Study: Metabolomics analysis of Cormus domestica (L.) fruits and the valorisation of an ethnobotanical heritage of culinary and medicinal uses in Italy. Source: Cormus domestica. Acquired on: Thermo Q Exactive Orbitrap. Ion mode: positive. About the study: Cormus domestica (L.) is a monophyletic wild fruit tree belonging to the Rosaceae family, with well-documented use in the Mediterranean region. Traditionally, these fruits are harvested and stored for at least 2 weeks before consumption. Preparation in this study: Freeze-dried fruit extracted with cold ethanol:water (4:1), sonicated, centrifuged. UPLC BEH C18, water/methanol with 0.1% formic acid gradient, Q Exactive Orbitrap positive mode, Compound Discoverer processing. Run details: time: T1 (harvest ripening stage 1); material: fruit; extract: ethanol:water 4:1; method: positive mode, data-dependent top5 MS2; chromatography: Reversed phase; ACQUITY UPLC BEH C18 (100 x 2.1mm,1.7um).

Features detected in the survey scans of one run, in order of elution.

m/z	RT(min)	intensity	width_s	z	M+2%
317.1358	8.27	5.1e6	3	1	-
237.1457	8.27	2.6e6	5	-	-
197.1508	8.27	1.5e6	3	-	-
311.1828	8.27	1.2e6	6	-	-
277.1429	8.27	1.2e6	4	-	-
215.1640	8.27	8.7e5	5	-	-
364.3207	8.27	6.9e5	6	-	-
423.1987	8.27	6.5e5	5	-	-
173.9847	8.28	5.8e6	103	-	-
172.1694	8.28	2.5e6	4	-	-
461.2352	8.28	1.0e6	3	-	-
194.1513	8.28	9.8e5	4	-	-
141.9584	8.30	3.8e6	15	-	-
353.2296	8.30	2.8e6	11	1	-
267.1565	8.30	2.5e6	4	-	-
348.2742	8.30	9.1e5	4	-	-
249.1094	8.30	8.3e5	4	-	-
295.2266	8.30	7.0e5	11	-	-
213.1847	8.30	5.9e5	11	-	-
276.2684	8.31	3.6e6	3	-	-
259.0939	8.31	2.6e6	4	-	-
409.2194	8.31	1.4e6	15	1	-
163.0388	8.31	1.3e6	6	-	-
275.1615	8.32	4.3e6	4	1	-
253.1796	8.32	2.4e6	5	1	-
235.1679	8.32	8.4e5	11	-	-
263.1252	8.34	1.8e6	4	-	-
527.3341	8.34	1.1e6	4	1	-
181.1221	8.34	9.4e5	6	-	-
346.3102	8.35	5.4e6	3	1	-
351.2140	8.35	1.1e6	13	-	-
367.1725	8.35	1.1e6	4	-	-
143.9964	8.35	6.6e5	130	-	-
207.1351	8.35	5.7e5	11	-	-
299.1828	8.36	2.9e6	4	-	-
241.1772	8.36	8.5e5	3	-	-
250.1184	8.36	6.3e5	3	-	-
118.9789	8.38	6.3e6	145	1	-
125.9861	8.38	4.7e6	20	-	-
140.0680	8.38	1.5e6	101	-	-
333.1669	8.38	5.8e5	6	-	-
305.2086	8.39	1.7e6	4	-	-
311.2198	8.39	1.1e6	5	-	-
321.2035	8.39	1.0e6	10	-	-
348.3259	8.41	3.2e6	6	1	-
244.2270	8.41	2.5e6	4	-	-
191.1792	8.41	1.4e6	4	-	-
187.1327	8.41	1.3e6	6	-	-
201.1483	8.41	1.3e6	5	-	-
272.2582	8.41	1.0e6	3	-	-
265.1563	8.41	8.2e5	3	-	-
151.1480	8.41	7.1e5	7	-	-
137.1323	8.41	5.5e5	11	-	-
267.1565	8.42	1.5e6	3	-	-
307.1878	8.43	1.8e6	6	-	-
299.2214	8.43	5.4e5	8	-	-
170.0962	8.45	8.6e5	7	-	-
129.0521	8.46	4.9e6	101	-	-
227.1639	8.46	3.0e6	4	-	-
209.1536	8.46	1.4e6	4	-	-
143.0335	8.46	6.4e5	20	-	-
351.1776	8.47	2.1e6	3	1	-
249.1095	8.47	1.3e6	3	-	-
343.2089	8.47	1.3e6	3	-	-
505.3342	8.47	1.3e6	6	1	-
246.2426	8.47	5.9e5	3	-	-
347.2189	8.49	5.6e5	4	-	-
243.1954	8.49	5.2e5	5	-	-
317.1722	8.50	2.9e6	4	-	-
143.1065	8.51	3.9e6	3	-	-
252.2319	8.51	3.1e6	4	-	-
231.1589	8.51	9.6e5	3	-	-
348.3259	8.53	3.9e6	3	1	-
415.2111	8.53	3.6e6	3	-	-
432.2378	8.53	1.6e6	3	-	-
453.1670	8.53	1.3e6	3	-	-
149.0960	8.53	9.9e5	3	-	-
269.1723	8.53	8.9e5	6	-	-
346.3102	8.54	5.9e6	3	1	-
307.2242	8.55	6.5e6	4	1	-
181.1221	8.55	2.4e6	3	-	-
203.1040	8.55	1.3e6	3	-	-
306.2637	8.55	1.2e6	3	-	-
311.2194	8.55	1.2e6	4	-	-
267.2317	8.55	1.2e6	4	-	-
228.2320	8.55	8.3e5	4	-	-
383.1997	8.55	7.7e5	3	-	-
319.1880	8.55	7.3e5	7	-	-
105.0334	8.57	2.2e6	4	-	-
263.1616	8.57	1.2e6	6	-	-
167.0703	8.57	1.1e6	4	-	-
333.1671	8.58	6.0e5	4	-	-
341.1569	8.61	5.6e6	4	1	-
258.2790	8.61	8.9e5	3	-	-
319.1751	8.61	7.9e5	4	-	-
615.4035	8.62	2.4e6	3	1	-
275.1616	8.62	2.4e6	4	1	-
253.1796	8.62	1.6e6	4	-	-
637.3852	8.62	1.4e6	3	1	-
327.1784	8.62	1.2e6	5	-	-
